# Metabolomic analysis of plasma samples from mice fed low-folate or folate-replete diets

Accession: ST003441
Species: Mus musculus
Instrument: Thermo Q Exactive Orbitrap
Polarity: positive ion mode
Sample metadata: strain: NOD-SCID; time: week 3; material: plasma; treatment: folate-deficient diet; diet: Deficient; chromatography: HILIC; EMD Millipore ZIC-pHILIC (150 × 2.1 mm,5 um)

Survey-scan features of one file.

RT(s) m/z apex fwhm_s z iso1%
301 735.571 1.8e5 24 - -
301 200.128 1.5e5 15 - -
301 129.111 1.3e5 19 - -
301 497.343 1.3e5 21 - -
301 125.000 1.2e5 34 - -
301 371.315 9.2e4 7 - -
302 117.091 9.3e5 32 - -
302 121.078 4.3e5 8 - -
302 167.084 4.1e5 19 - -
302 93.070 3.9e5 21 - -
302 107.049 3.7e5 17 - -
302 90.055 2.3e5 32 - -
302 188.068 1.7e5 12 - -
302 286.140 1.4e5 31 - -
302 269.034 1.4e5 11 - -
302 121.065 1.3e5 18 - -
302 90.066 1.2e5 27 - -
302 127.088 1.1e5 14 - -
302 169.061 1.1e5 12 - -
302 84.396 1.1e5 17 - -
304 158.090 8.3e5 19 - -
304 140.079 8.0e5 18 - -
304 190.086 7.1e5 18 1 16
304 214.099 7.0e5 39 1 17
304 338.144 5.9e5 33 - -
304 83.060 4.0e5 6 - -
304 144.081 3.6e5 19 - -
304 169.084 3.1e5 17 - -
304 119.073 2.4e5 7 - -
304 394.189 1.8e5 24 - -
304 193.095 1.8e5 78 - -
304 127.098 1.7e5 20 - -
304 84.508 1.7e5 9 - -
304 198.096 1.6e5 14 - -
304 110.078 1.5e5 12 - -
304 98.077 1.5e5 12 - -
304 396.168 1.4e5 26 - -
304 226.107 1.2e5 37 - -
304 79.054 1.1e5 22 - -
305 120.085 8.0e5 17 - -
305 120.046 3.9e5 11 - -
305 213.094 3.8e5 45 - -
305 166.031 3.7e5 18 - -
305 84.285 2.4e5 24 - -
305 772.584 2.1e5 24 - -
305 174.107 1.9e5 24 - -
305 434.334 1.4e5 58 - -
305 815.692 1.3e5 24 - -
305 277.199 1.3e5 27 - -
305 434.038 1.1e5 38 - -
305 254.091 9.3e4 12 - -
305 185.092 8.6e4 31 - -
306 114.091 1.0e6 48 - -
306 101.060 9.8e5 36 - -
306 212.105 5.2e5 13 - -
306 166.144 4.0e5 6 - -
306 120.116 3.4e5 9 - -
306 193.134 3.2e5 200 - -
306 220.077 2.5e5 21 - -
306 212.178 2.3e5 24 - -
306 558.323 2.1e5 9 - -
306 705.581 1.9e5 14 - -
306 129.144 1.8e5 9 - -
306 329.142 1.6e5 23 - -
306 137.082 1.5e5 30 - -
306 246.134 1.4e5 38 - -
306 422.184 1.4e5 22 - -
306 804.550 1.4e5 8 - -
306 438.178 1.4e5 13 - -
306 252.049 1.4e5 29 - -
306 280.121 1.3e5 27 - -
306 115.050 1.3e5 15 - -
306 701.557 1.3e5 21 - -
306 336.193 1.3e5 24 - -
306 815.632 1.2e5 23 - -
306 244.133 1.1e5 7 - -
306 98.060 1.1e5 27 - -
306 211.169 1.1e5 30 - -
306 168.113 1.1e5 7 - -
306 195.123 1.0e5 40 - -
306 171.109 1.0e5 8 - -
306 86.951 9.9e4 12 - -
307 269.074 3.9e5 18 - -
307 217.140 2.3e5 20 - -
307 247.092 1.8e5 19 - -
307 278.196 1.5e5 38 - -
307 302.171 1.5e5 19 - -
307 380.173 1.5e5 27 - -
307 227.103 1.1e5 27 - -
307 812.671 1.0e5 25 - -
307 153.066 1.0e5 14 - -
308 168.069 5.2e5 45 - -
308 244.064 2.1e5 27 - -
308 192.102 1.4e5 25 - -
308 731.605 1.3e5 31 - -
308 249.185 1.2e5 36 - -
309 112.087 1.1e6 169 - -
309 151.097 3.6e5 9 - -
309 129.066 2.5e5 14 - -
309 122.071 2.2e5 11 - -
309 128.082 2.2e5 11 - -
309 136.087 2.1e5 8 - -
309 151.061 1.8e5 17 - -
309 226.180 1.2e5 34 - -
309 156.066 1.1e5 24 - -
309 151.087 1.1e5 34 - -
309 109.076 1.0e5 38 - -
309 143.118 9.3e4 19 - -
309 137.096 9.3e4 29 - -
311 366.210 1.1e5 27 - -
311 627.533 1.1e5 42 - -
312 194.085 6.1e5 48 - -
312 212.087 6.0e5 9 - -
312 350.121 2.1e5 26 - -
312 250.988 1.3e5 38 - -
312 270.315 1.1e5 21 - -
312 900.798 1.0e5 20 - -
312 301.139 9.9e4 17 - -
313 328.139 7.4e5 27 - -
313 212.085 5.6e5 42 - -
313 86.060 4.4e5 37 - -
313 212.109 2.5e5 19 - -
313 165.076 1.9e5 30 - -
313 236.073 1.6e5 25 - -
313 198.113 1.3e5 60 - -
313 370.354 1.1e5 19 - -
314 231.124 2.5e5 118 - -
314 168.150 1.4e5 59 - -
314 182.085 1.4e5 16 - -
314 139.098 1.3e5 16 - -
314 336.181 9.3e4 21 - -
314 251.047 8.8e4 37 - -
314 139.087 8.8e4 49 - -
315 338.166 2.2e5 27 - -
315 423.183 2.0e5 21 - -
315 212.174 1.9e5 13 - -
315 200.092 1.0e5 7 - -
315 421.137 8.5e4 10 - -
317 138.049 9.3e5 6 - -
317 189.073 4.1e5 17 - -
317 360.148 9.4e4 17 - -
317 232.155 8.8e4 11 - -
318 212.014 2.5e5 39 - -
318 200.128 9.8e4 25 - -
318 116.115 8.8e4 47 - -
319 141.066 9.7e5 25 1 7
319 193.088 5.9e5 11 - -
319 212.105 5.1e5 7 - -
319 312.128 3.0e5 14 - -
319 313.091 2.6e5 12 - -
319 276.144 2.4e5 23 - -
319 157.067 2.3e5 8 - -
319 137.051 2.0e5 12 - -
319 310.147 1.8e5 7 - -
319 215.070 1.8e5 10 - -
319 209.118 1.5e5 12 - -
319 101.040 1.4e5 11 - -
319 254.140 1.4e5 16 - -
319 84.509 1.2e5 16 - -
319 137.003 1.0e5 14 - -
319 261.040 1.0e5 7 - -
319 393.290 9.9e4 27 - -
319 256.263 9.5e4 11 - -
319 165.102 9.2e4 20 - -
319 195.088 9.1e4 21 - -
319 188.092 9.0e4 18 - -
319 220.133 8.9e4 10 - -
319 244.133 8.7e4 8 - -
320 114.055 8.0e5 17 1 7
320 314.088 5.6e5 12 - -
320 210.115 5.4e5 11 - -
320 302.124 5.4e5 14 1 20
320 186.113 1.7e5 18 - -
320 192.091 1.4e5 10 - -
320 127.056 1.2e5 10 - -
320 161.096 8.8e4 19 - -
320 311.132 8.7e4 14 - -
321 228.098 9.5e5 17 - -
321 144.066 3.2e5 21 - -
321 312.152 3.1e5 14 - -
321 439.185 2.5e5 19 - -
321 250.080 1.6e5 20 - -
323 104.071 7.3e5 34 - -
323 237.123 1.9e5 17 - -
323 413.124 1.2e5 14 - -
323 212.079 1.1e5 8 - -
323 255.134 1.0e5 17 - -
324 132.066 4.0e5 20 - -
324 138.043 3.5e5 14 - -
324 128.954 1.8e5 12 - -
324 227.139 1.6e5 36 - -
324 244.111 1.5e5 12 - -
324 364.136 1.1e5 16 - -
325 101.060 8.7e5 32 - -
325 229.101 1.2e5 11 - -
325 175.123 1.1e5 18 - -
325 396.916 9.8e4 21 - -
325 178.086 9.3e4 32 - -
326 148.097 4.8e5 25 - -
326 173.117 1.1e5 23 - -
